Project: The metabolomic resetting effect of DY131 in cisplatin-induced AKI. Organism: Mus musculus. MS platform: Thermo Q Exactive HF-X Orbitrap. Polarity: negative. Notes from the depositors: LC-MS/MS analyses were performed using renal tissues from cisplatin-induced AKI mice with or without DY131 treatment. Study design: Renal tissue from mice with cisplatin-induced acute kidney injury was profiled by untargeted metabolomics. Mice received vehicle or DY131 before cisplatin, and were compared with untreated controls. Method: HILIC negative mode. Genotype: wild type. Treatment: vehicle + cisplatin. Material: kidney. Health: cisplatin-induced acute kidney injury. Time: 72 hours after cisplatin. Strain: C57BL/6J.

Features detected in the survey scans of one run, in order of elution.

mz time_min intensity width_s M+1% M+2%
460.282 3.66 2.2e5 4 - -
781.503 3.66 1.9e5 4 - -
129.996 3.66 1.3e5 7 - -
461.248 3.66 1.2e5 13 - -
85.003 3.66 1.2e5 96 - -
298.070 3.66 1.0e5 11 - -
229.155 3.66 8.7e4 6 - -
621.386 3.68 1.8e5 4 - -
284.267 3.68 3.6e4 15 - -
224.165 3.69 2.7e5 26 - -
506.325 3.69 2.3e5 4 - -
476.278 3.69 1.8e5 4 - -
462.256 3.69 9.8e4 4 73 -
923.504 3.69 4.6e4 13 - -
91.029 3.69 2.7e4 15 - -
568.362 3.71 2.4e5 4 - -
514.285 3.71 2.1e5 3 - -
325.089 3.71 1.8e5 20 - -
504.309 3.71 1.4e5 4 - -
242.139 3.71 6.4e4 4 - -
71.013 3.71 2.6e4 16 - -
788.545 3.72 2.4e5 6 43 -
147.065 3.72 7.0e4 9 - -
196.001 3.72 6.6e4 24 - -
125.034 3.72 4.8e4 14 - -
1049.677 3.74 2.8e5 4 - -
566.383 3.74 2.4e5 4 - -
530.300 3.74 2.3e5 4 - -
557.319 3.74 2.0e5 5 - -
146.027 3.74 2.0e5 5 - -
177.990 3.74 1.6e5 13 - -
758.499 3.74 1.4e5 6 48 -
596.357 3.74 1.1e5 4 - -
197.056 3.74 1.0e5 9 - -
409.235 3.74 9.3e4 4 - -
532.298 3.74 9.2e4 4 - -
168.029 3.74 9.0e4 4 - -
248.095 3.75 1.1e5 4 - -
246.992 3.75 1.0e5 4 - -
760.511 3.75 9.2e4 5 - -
